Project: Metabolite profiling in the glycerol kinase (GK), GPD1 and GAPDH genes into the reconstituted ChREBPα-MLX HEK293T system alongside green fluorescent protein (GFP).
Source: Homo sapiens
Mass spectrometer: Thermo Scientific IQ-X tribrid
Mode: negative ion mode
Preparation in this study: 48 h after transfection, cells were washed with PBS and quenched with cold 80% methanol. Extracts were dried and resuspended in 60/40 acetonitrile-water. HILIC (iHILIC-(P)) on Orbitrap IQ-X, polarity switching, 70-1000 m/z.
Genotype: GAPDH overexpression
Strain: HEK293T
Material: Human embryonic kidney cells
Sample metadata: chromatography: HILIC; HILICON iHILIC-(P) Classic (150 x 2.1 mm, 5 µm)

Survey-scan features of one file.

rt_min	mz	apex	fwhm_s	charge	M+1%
7.95	239.140	2.5e4	8	-	-
7.95	157.051	2.4e4	8	-	-
7.95	363.098	2.4e4	6	-	-
7.95	232.925	2.3e4	8	-	-
7.95	117.056	2.3e4	6	-	-
7.95	140.047	2.2e4	8	-	-
7.95	237.055	2.2e4	8	-	-
7.95	191.056	2.1e4	6	-	-
7.95	139.897	2.1e4	6	-	-
7.95	72.970	2.1e4	8	-	-
7.95	463.096	2.1e4	8	-	-
7.95	207.051	2.1e4	5	-	-
7.95	215.067	2.1e4	5	-	-
7.95	154.947	2.0e4	6	-	-
7.95	117.075	2.0e4	13	-	-
7.95	246.017	1.9e4	6	-	-
7.95	85.123	1.9e4	6	-	-
7.95	183.974	1.9e4	6	-	-
7.95	288.066	1.9e4	8	-	-
7.95	295.070	1.8e4	8	-	-
7.95	136.863	1.7e4	8	-	-
7.95	197.097	1.7e4	13	-	-
7.95	229.998	1.6e4	5	-	-
7.95	163.061	1.6e4	9	-	-
7.95	123.020	1.6e4	6	-	-
7.95	295.807	1.6e4	8	-	-
7.95	160.949	1.6e4	14	-	-
7.95	304.061	1.5e4	8	-	-
7.95	171.066	1.4e4	5	-	-
7.95	83.025	1.4e4	15	-	-
7.95	141.049	1.4e4	9	-	-
7.95	185.111	1.4e4	11	-	-
7.95	218.103	1.4e4	8	-	-
7.95	264.109	1.3e4	6	-	-
7.95	90.010	1.3e4	6	-	-
7.95	151.061	1.3e4	9	-	-
7.95	227.068	1.3e4	8	-	-
7.95	130.062	1.2e4	9	-	-
7.97	337.093	5.4e4	9	-	-
7.97	229.029	4.6e4	11	-	-
8.00	96.965	1.9e4	6	-	-
8.02	397.115	1.8e5	8	1	10
8.02	243.027	1.5e5	11	-	-
8.02	763.247	1.0e5	6	-	-
8.02	257.091	3.6e4	11	-	-
8.02	343.091	3.0e4	11	-	-
8.02	214.039	2.9e4	6	-	-
8.02	584.167	2.1e4	8	-	-
8.02	214.060	1.6e4	8	-	-
8.02	580.181	1.5e4	6	-	-
8.02	739.216	1.4e4	6	-	-
8.05	152.012	1.9e5	9	1	4
8.05	731.257	1.6e5	6	1	25
8.05	233.078	1.5e5	6	1	8
8.05	218.035	1.3e5	9	1	7
8.05	445.091	1.1e5	6	1	11
8.05	242.080	9.8e4	9	1	7
8.05	306.051	8.7e4	8	1	9
8.05	228.064	8.2e4	9	1	6
8.05	272.090	7.8e4	12	1	8
8.05	591.197	5.0e4	6	-	-
8.05	98.974	4.9e4	9	-	-
8.05	200.069	3.7e4	9	-	-
8.05	269.089	3.3e4	6	-	-
8.05	288.084	2.3e4	6	-	-
8.05	226.049	2.3e4	9	-	-
8.05	914.323	2.1e4	6	-	-
8.05	365.125	2.1e4	6	-	-
8.05	140.012	2.1e4	8	-	-
8.05	229.059	1.8e4	9	-	-
8.05	134.925	1.8e4	14	-	-
8.05	174.947	1.7e4	16	-	-
8.05	608.212	1.7e4	6	-	-
8.05	138.980	1.6e4	11	-	-
8.05	184.038	1.6e4	9	-	-
8.05	166.015	1.6e4	6	-	-
8.05	489.117	1.6e4	6	-	-
8.05	123.993	1.5e4	9	-	-
8.07	307.115	1.6e5	8	1	12
8.07	720.204	7.9e4	6	1	23
8.07	300.049	5.5e4	9	1	10
8.07	229.083	3.3e4	11	-	-
8.07	569.128	2.7e4	6	-	-
8.07	903.270	2.2e4	6	-	-
8.07	118.952	2.1e4	9	-	-
8.07	132.868	2.0e4	6	-	-
8.07	205.035	1.9e4	16	-	-
8.07	752.194	1.8e4	6	-	-
8.07	134.865	1.3e4	6	-	-
8.10	103.004	1.3e5	11	1	3
8.10	386.062	6.9e4	6	-	-
8.10	537.138	4.1e4	6	1	17
8.10	170.998	3.1e4	9	-	-
8.10	78.960	2.4e4	11	-	-
8.10	124.007	2.4e4	6	-	-
8.10	103.999	2.3e4	6	-	-
8.10	892.217	1.7e4	6	-	-
8.10	272.955	1.4e4	5	-	-
8.13	526.086	9.7e4	6	1	13
8.13	225.099	4.7e4	8	1	9
8.13	709.152	4.1e4	6	-	-
8.13	192.988	3.5e4	8	-	-
8.13	212.962	3.0e4	8	-	-
8.13	479.128	2.7e4	6	1	20
8.13	248.983	1.9e4	8	-	-
8.13	78.961	1.8e4	11	-	-
8.13	117.023	1.7e4	6	-	-
8.15	319.043	1.5e5	6	-	-
8.15	327.029	1.1e5	6	-	-
8.15	253.050	9.8e4	8	1	8
8.15	208.962	4.2e4	8	-	-
8.15	270.931	4.2e4	6	-	-
8.15	359.168	3.5e4	8	-	-
8.15	173.540	3.4e4	6	-	-
8.15	640.142	3.3e4	6	-	-
8.15	351.006	3.2e4	5	-	-
8.15	197.003	3.1e4	8	-	-
8.15	478.090	2.6e4	8	-	-
8.15	274.980	2.0e4	6	-	-
8.15	256.969	1.9e4	8	-	-
8.15	193.035	1.9e4	16	-	-
8.15	410.027	1.9e4	6	-	-
8.15	495.042	1.9e4	6	-	-
8.15	449.080	1.6e4	6	-	-
8.18	303.053	2.0e5	6	-	-
8.18	73.029	7.9e4	10	-	-
8.18	133.014	4.6e4	8	-	-
8.18	302.056	4.4e4	6	-	-
8.18	99.009	3.2e4	11	-	-
8.18	85.029	2.9e4	8	-	-
8.18	103.040	2.8e4	8	-	-
8.21	174.088	1.3e5	8	1	6
8.21	131.083	1.1e5	6	-	-
8.21	317.028	6.8e4	8	1	9
8.23	323.028	1.9e5	8	1	9
8.23	341.004	1.4e5	6	1	7
8.23	259.022	1.3e5	8	-	-
8.23	194.997	8.2e4	8	1	13
8.23	203.067	5.6e4	8	-	-
8.23	171.041	5.2e4	8	-	-
8.23	558.064	4.8e4	6	1	20
8.23	274.104	4.0e4	8	-	-
8.23	145.020	3.9e4	8	-	-
8.23	185.057	3.4e4	8	-	-
8.23	145.021	3.2e4	8	-	-
8.23	493.026	3.0e4	5	-	-
8.23	101.027	2.6e4	8	-	-
8.23	360.016	2.3e4	11	-	-
8.23	325.014	1.4e4	6	-	-
8.26	315.012	2.2e5	6	-	-
8.26	268.916	7.4e4	6	-	-
8.26	401.015	4.4e4	8	-	-
8.26	423.030	1.3e4	9	-	-
8.29	200.986	9.1e4	9	-	-
8.29	398.955	4.9e4	6	-	-
8.29	246.968	2.4e4	9	-	-
8.29	435.146	2.1e4	9	-	-
8.29	168.982	1.4e4	6	-	-
8.34	644.029	1.9e5	8	1	16
8.34	628.055	1.7e5	8	1	20
8.34	632.070	1.6e5	6	1	27
8.34	151.518	1.6e5	6	-	-
8.34	380.026	1.5e5	6	-	-
8.34	142.051	1.2e5	15	-	-
8.34	151.522	1.1e5	6	-	-
8.34	494.046	1.1e5	6	1	14
8.34	789.139	1.0e5	9	1	16
8.34	248.957	9.2e4	8	-	-
8.34	710.048	8.1e4	7	1	42
8.34	282.038	7.3e4	6	-	-
8.34	255.233	7.2e4	7	-	-
8.34	313.044	6.1e4	6	-	-
8.34	487.099	6.1e4	6	-	-
8.34	75.009	6.0e4	7	-	-
8.34	684.051	5.9e4	6	-	-
8.34	614.059	5.7e4	6	-	-
8.34	563.067	5.1e4	6	-	-
8.34	839.091	4.4e4	6	-	-
8.34	127.015	4.2e4	7	-	-
8.34	610.568	4.0e4	6	-	-
8.34	270.812	3.9e4	9	-	-
8.34	86.025	3.8e4	7	-	-
8.34	100.986	3.3e4	8	-	-
8.34	106.041	3.3e4	26	-	-
8.34	124.040	3.2e4	17	-	-
8.34	212.075	3.2e4	7	-	-
8.34	283.264	3.0e4	11	-	-
8.34	151.772	2.8e4	6	-	-
8.34	428.026	2.8e4	6	-	-
8.34	151.769	2.5e4	6	-	-
8.34	602.146	2.5e4	6	-	-
8.34	75.633	2.1e4	6	-	-
8.34	236.077	2.1e4	6	-	-
8.34	610.039	2.1e4	6	-	-
8.34	151.051	2.0e4	7	-	-
8.34	155.046	2.0e4	9	-	-
8.34	75.634	2.0e4	7	-	-
8.34	205.159	1.9e4	9	-	-
8.34	402.995	1.8e4	7	-	-
8.34	83.025	1.7e4	20	-	-
8.34	146.025	1.7e4	7	-	-
8.34	105.019	1.6e4	11	-	-
8.34	116.026	1.6e4	6	-	-
8.34	107.036	1.6e4	20	-	-
8.34	284.267	1.5e4	9	-	-
8.34	103.015	1.5e4	8	-	-
8.36	121.041	2.1e5	23	-	-
8.36	98.025	2.0e5	7	-	-
8.36	98.967	1.9e5	7	-	-
8.36	111.020	1.8e5	6	-	-
8.36	112.986	1.8e5	12	-	-
8.36	87.009	1.3e5	6	-	-
8.36	247.984	1.2e5	9	-	-
8.36	80.965	1.1e5	7	-	-
8.36	211.025	1.1e5	8	-	-
8.36	232.010	1.0e5	6	-	-
8.36	157.062	9.1e4	7	-	-
8.36	393.094	8.2e4	6	-	-
8.36	96.009	7.8e4	6	-	-
8.36	114.902	7.2e4	6	-	-
8.36	85.004	7.2e4	7	-	-
8.36	80.963	6.9e4	7	-	-
8.36	126.905	6.4e4	9	-	-
8.36	604.130	6.4e4	6	-	-
8.36	300.049	6.3e4	7	-	-
8.36	855.065	6.1e4	4	-	-
8.36	265.148	6.0e4	11	-	-
8.36	100.040	5.6e4	6	-	-
8.36	82.030	5.3e4	7	-	-
8.36	403.053	5.1e4	6	-	-
8.36	182.997	5.0e4	6	-	-
8.36	334.125	4.9e4	7	-	-
8.36	73.029	4.9e4	4	-	-
8.36	233.078	4.2e4	8	-	-
8.36	260.089	4.1e4	12	-	-
8.36	95.980	3.9e4	9	-	-
8.36	84.009	3.8e4	6	-	-
8.36	459.020	3.7e4	8	-	-
8.36	591.062	3.3e4	6	-	-
8.36	288.006	3.3e4	8	-	-
8.36	130.999	3.0e4	8	-	-
8.36	93.034	3.0e4	6	-	-
8.36	71.014	3.0e4	6	-	-
8.36	135.045	2.9e4	17	-	-
8.36	87.045	2.9e4	9	-	-
8.36	201.017	2.5e4	7	-	-
8.36	116.900	2.4e4	6	-	-
8.36	169.098	2.3e4	7	-	-
8.36	148.040	2.3e4	9	-	-
8.36	91.040	2.2e4	7	-	-
8.36	171.077	2.1e4	6	-	-
8.36	243.062	2.1e4	6	-	-
8.36	631.074	2.1e4	9	-	-
8.36	108.012	2.1e4	6	-	-
8.36	193.015	2.0e4	8	-	-
8.36	101.061	1.9e4	14	-	-
8.36	140.046	1.8e4	12	-	-
8.36	517.111	1.8e4	9	-	-
8.36	100.004	1.6e4	6	-	-
8.36	72.009	1.6e4	9	-	-
8.36	83.014	1.6e4	17	-	-
8.36	119.035	1.5e4	9	-	-
8.36	125.900	1.4e4	14	-	-
8.36	118.993	1.3e4	14	-	-
8.36	197.097	1.3e4	15	-	-
8.36	218.103	1.3e4	9	-	-
8.39	501.030	1.1e5	6	-	-
8.39	443.046	2.2e4	8	-	-
8.39	94.030	1.5e4	15	-	-
8.39	382.042	1.3e4	8	-	-
8.44	210.008	8.2e4	9	-	-
8.44	191.020	6.0e4	12	-	-
8.44	484.073	3.6e4	8	-	-
8.44	158.082	2.7e4	8	-	-
8.44	189.040	2.4e4	6	-	-
8.44	78.956	1.9e4	9	-	-
8.44	440.047	1.6e4	6	-	-
8.44	824.175	1.4e4	6	-	-
8.46	519.041	2.4e4	6	-	-
8.46	322.045	2.4e4	11	-	-
8.46	298.069	1.9e4	8	-	-
8.49	164.986	1.2e5	6	-	-
8.49	196.895	6.9e4	5	-	-
8.49	308.005	6.9e4	8	-	-
8.49	388.065	4.4e4	5	-	-
8.49	96.966	3.9e4	22	-	-
8.49	275.125	3.5e4	8	-	-
8.49	371.015	2.5e4	5	-	-
8.49	163.025	2.3e4	9	-	-
8.49	96.960	1.8e4	6	-	-
8.49	280.104	1.8e4	8	-	-
8.49	138.980	1.4e4	8	-	-
8.49	200.986	1.4e4	6	-	-
8.49	154.975	1.3e4	8	-	-
8.52	326.989	9.7e4	6	-	-
8.52	405.982	4.8e4	6	-	-
8.52	266.967	4.5e4	6	-	-
8.52	216.928	3.9e4	6	-	-
8.52	219.062	2.7e4	8	-	-
8.52	711.116	2.4e4	6	-	-
8.52	497.101	2.0e4	6	-	-
8.52	268.983	2.0e4	6	-	-
8.52	118.952	1.9e4	8	-	-
8.52	399.046	1.9e4	8	-	-
8.52	404.053	1.4e4	13	-	-
8.54	512.822	1.3e5	12	-	-
8.54	414.846	1.1e5	11	-	-
8.54	174.947	8.8e4	20	-	-
8.54	254.913	7.7e4	8	-	-
8.54	158.925	6.9e4	11	-	-
8.54	330.879	6.5e4	12	-	-
8.54	314.905	6.4e4	11	-	-
8.54	398.886	5.7e4	11	-	-
8.54	334.879	5.6e4	9	-	-
8.54	428.856	5.3e4	11	-	-
8.54	280.035	4.9e4	8	-	-
8.54	412.882	4.1e4	9	-	-
8.54	232.902	4.0e4	16	-	-
8.54	475.989	3.9e4	8	-	-
8.54	285.019	3.4e4	12	-	-
8.54	140.977	3.1e4	12	-	-
8.54	236.903	2.4e4	11	-	-
8.54	198.918	2.2e4	8	-	-
8.54	220.884	2.2e4	6	-	-
8.54	467.091	2.1e4	8	-	-
8.54	140.917	2.0e4	8	-	-
8.54	573.966	1.6e4	6	-	-
8.54	187.001	1.6e4	12	-	-
8.54	378.012	1.5e4	8	-	-
8.54	611.144	1.4e4	9	1	23
8.57	98.974	1.2e5	12	-	-
8.57	132.946	9.0e4	12	-	-
8.57	134.943	3.0e4	11	-	-
8.57	176.927	3.0e4	9	-	-
8.57	397.889	1.3e4	11	-	-
8.59	390.900	8.0e4	8	-	-
8.59	488.877	2.0e4	8	-	-
8.59	347.040	1.6e4	9	-	-
8.59	526.832	1.5e4	9	-	-
8.62	222.062	1.2e5	11	1	8
8.62	239.077	7.4e4	9	1	8
8.62	133.008	6.0e4	11	-	-
8.62	194.938	5.2e4	9	-	-
8.62	621.975	5.0e4	8	-	-
8.62	215.033	4.7e4	11	-	-
8.62	194.936	4.6e4	11	-	-
8.62	194.957	4.5e4	11	-	-
8.62	321.063	3.7e4	9	1	10
8.62	246.073	3.3e4	11	-	-
8.62	176.929	2.8e4	9	-	-
8.62	179.049	2.6e4	6	-	-
8.62	159.030	1.9e4	11	-	-
8.62	194.960	1.7e4	11	-	-
8.62	217.030	1.5e4	11	-	-
8.62	643.948	1.4e4	6	-	-
8.62	205.052	1.3e4	12	-	-
8.65	161.045	2.0e5	11	1	5
8.65	71.014	1.5e5	6	-	-
8.65	346.056	9.5e4	8	1	14
8.65	231.027	6.6e4	6	-	-
8.65	853.051	6.0e4	6	1	27
8.65	207.044	5.0e4	6	-	-
8.65	72.993	3.7e4	6	-	-
8.65	329.004	2.5e4	6	-	-
8.65	659.931	2.5e4	8	-	-
8.65	141.019	2.2e4	11	-	-
8.65	290.968	2.1e4	6	-	-
8.65	140.012	1.9e4	9	-	-
8.65	106.505	1.9e4	8	-	-
8.65	561.954	1.9e4	9	-	-
8.65	159.011	1.9e4	6	-	-
8.65	230.991	1.5e4	8	-	-
8.65	106.507	1.5e4	8	-	-
8.67	326.989	4.4e4	9	-	-
8.70	229.012	1.3e5	9	1	6
8.70	238.977	3.9e4	16	-	-
8.72	152.986	2.0e5	8	-	-
8.72	203.067	1.7e5	8	1	7
8.72	145.014	1.1e5	11	-	-
8.72	266.967	7.8e4	10	-	-
8.72	149.009	5.5e4	8	-	-
8.72	261.109	5.3e4	6	-	-
8.72	322.044	4.8e4	8	-	-
8.72	134.925	3.3e4	17	-	-
8.72	302.979	2.3e4	11	-	-
8.72	371.019	2.2e4	5	-	-
8.72	243.098	1.9e4	6	-	-
8.72	185.057	1.7e4	10	-	-
8.72	198.992	1.4e4	6	-	-
8.75	196.895	1.6e5	8	-	-
8.75	216.981	9.0e4	8	-	-
8.75	265.148	6.5e4	11	1	12
8.75	268.997	3.3e4	10	-	-
8.75	96.960	3.3e4	14	-	-
8.75	200.986	2.5e4	11	-	-
8.75	197.895	1.7e4	8	-	-
8.75	303.048	1.3e4	8	-	-
8.78	101.024	1.5e5	14	-	-
8.78	106.041	2.8e4	13	-	-
8.78	109.041	2.4e4	24	-	-
